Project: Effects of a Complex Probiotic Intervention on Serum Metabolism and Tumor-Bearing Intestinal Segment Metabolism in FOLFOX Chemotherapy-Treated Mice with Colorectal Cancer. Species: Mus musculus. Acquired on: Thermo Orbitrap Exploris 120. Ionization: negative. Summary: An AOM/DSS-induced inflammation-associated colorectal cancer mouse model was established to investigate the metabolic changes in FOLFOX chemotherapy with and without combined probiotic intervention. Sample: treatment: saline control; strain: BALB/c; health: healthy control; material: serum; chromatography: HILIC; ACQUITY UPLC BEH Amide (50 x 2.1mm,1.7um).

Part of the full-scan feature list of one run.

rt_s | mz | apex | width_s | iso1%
110 | 259.012 | 3.0e5 | 4 | -
110 | 600.328 | 2.8e5 | 4 | -
110 | 740.362 | 2.7e5 | 3 | -
110 | 641.414 | 2.6e5 | 4 | -
110 | 142.050 | 2.5e5 | 16 | -
110 | 300.065 | 2.3e5 | 11 | -
110 | 659.282 | 2.3e5 | 3 | -
110 | 142.020 | 2.1e5 | 7 | -
110 | 490.328 | 1.9e5 | 3 | -
110 | 678.335 | 1.7e5 | 3 | -
111 | 638.438 | 1.6e6 | 4 | 36
111 | 273.169 | 1.6e6 | 3 | 14
111 | 538.350 | 1.5e6 | 5 | 26
111 | 1101.712 | 1.2e6 | 3 | 58
111 | 614.394 | 7.5e5 | 5 | 38
111 | 664.452 | 5.3e5 | 5 | 54
111 | 571.334 | 5.1e5 | 4 | -
111 | 628.231 | 4.7e5 | 5 | -
111 | 182.012 | 4.2e5 | 3 | -
111 | 887.680 | 3.0e5 | 5 | 54
111 | 630.229 | 2.9e5 | 3 | -
111 | 889.698 | 2.8e5 | 5 | -
111 | 1135.614 | 2.1e5 | 3 | -
111 | 1076.638 | 1.3e6 | 4 | -
111 | 636.303 | 7.2e5 | 4 | 25
111 | 217.061 | 6.4e5 | 8 | -
111 | 201.025 | 5.6e5 | 13 | -
111 | 608.354 | 4.2e5 | 4 | 48
111 | 652.278 | 3.7e5 | 4 | -
111 | 494.323 | 3.4e5 | 5 | -
111 | 570.337 | 2.6e5 | 5 | -
111 | 309.146 | 2.5e5 | 4 | -
111 | 622.370 | 2.2e5 | 3 | -
111 | 147.029 | 1.8e5 | 11 | -
111 | 237.060 | 1.6e5 | 3 | -
112 | 636.347 | 1.8e6 | 4 | 36
112 | 151.006 | 1.7e6 | 3 | -
112 | 582.316 | 1.6e6 | 8 | -
112 | 660.347 | 1.2e6 | 5 | 37
112 | 409.234 | 9.6e5 | 5 | 19
112 | 612.302 | 8.7e5 | 4 | 28
112 | 588.258 | 7.6e5 | 3 | -
112 | 676.322 | 6.9e5 | 4 | 28
112 | 155.001 | 6.2e5 | 10 | -
112 | 226.082 | 6.0e5 | 4 | -
112 | 604.233 | 5.8e5 | 3 | -
112 | 588.359 | 5.8e5 | 4 | -
112 | 1019.606 | 5.4e5 | 3 | 45
112 | 262.059 | 4.9e5 | 3 | -
112 | 590.254 | 4.5e5 | 3 | -
112 | 628.278 | 4.5e5 | 3 | -
112 | 636.420 | 4.3e5 | 4 | -
112 | 606.231 | 3.9e5 | 3 | -
112 | 712.333 | 3.6e5 | 3 | -
112 | 606.337 | 3.4e5 | 3 | -
112 | 983.644 | 2.8e5 | 3 | -
112 | 138.055 | 2.6e5 | 3 | -
112 | 172.957 | 2.6e5 | 7 | -
112 | 928.565 | 2.5e5 | 3 | -
112 | 960.642 | 2.2e5 | 3 | -
113 | 652.320 | 8.4e5 | 3 | 31
113 | 659.510 | 5.0e5 | 5 | 50
113 | 277.082 | 4.7e5 | 3 | -
113 | 576.329 | 4.0e5 | 3 | -
113 | 613.382 | 3.9e5 | 4 | -
113 | 537.329 | 3.9e5 | 4 | -
113 | 528.284 | 3.9e5 | 3 | -
113 | 156.066 | 3.8e5 | 3 | -
113 | 297.206 | 3.4e5 | 9 | -
113 | 564.329 | 2.5e5 | 3 | -
113 | 624.423 | 2.3e5 | 4 | -
113 | 286.103 | 2.2e5 | 3 | -
113 | 321.073 | 1.9e5 | 6 | -
113 | 517.254 | 1.8e5 | 4 | -
113 | 628.322 | 1.5e6 | 3 | -
113 | 1145.679 | 8.8e5 | 3 | 54
113 | 552.307 | 8.7e5 | 3 | -
113 | 599.367 | 8.2e5 | 3 | -
113 | 1100.634 | 6.9e5 | 5 | -
113 | 156.990 | 6.8e5 | 13 | -
113 | 630.373 | 6.1e5 | 4 | 35
113 | 598.370 | 5.6e5 | 4 | -
113 | 460.281 | 4.8e5 | 3 | -
113 | 587.368 | 4.2e5 | 3 | -
113 | 1067.676 | 3.0e5 | 5 | -
113 | 214.107 | 2.6e5 | 7 | -
113 | 277.216 | 2.4e5 | 10 | -
114 | 895.567 | 1.7e6 | 3 | 56
114 | 777.572 | 1.7e6 | 3 | 36
114 | 98.024 | 1.4e6 | 17 | -
114 | 256.235 | 1.3e6 | 85 | -
114 | 869.549 | 1.1e6 | 3 | -
114 | 1073.622 | 1.0e6 | 5 | 63
114 | 248.095 | 7.9e5 | 2 | -
114 | 684.346 | 4.8e5 | 3 | -
114 | 1056.663 | 4.1e5 | 5 | -
114 | 611.368 | 3.7e5 | 5 | -
114 | 186.087 | 3.4e5 | 6 | -
114 | 80.965 | 2.0e5 | 5 | -
114 | 1101.651 | 1.7e6 | 3 | 51
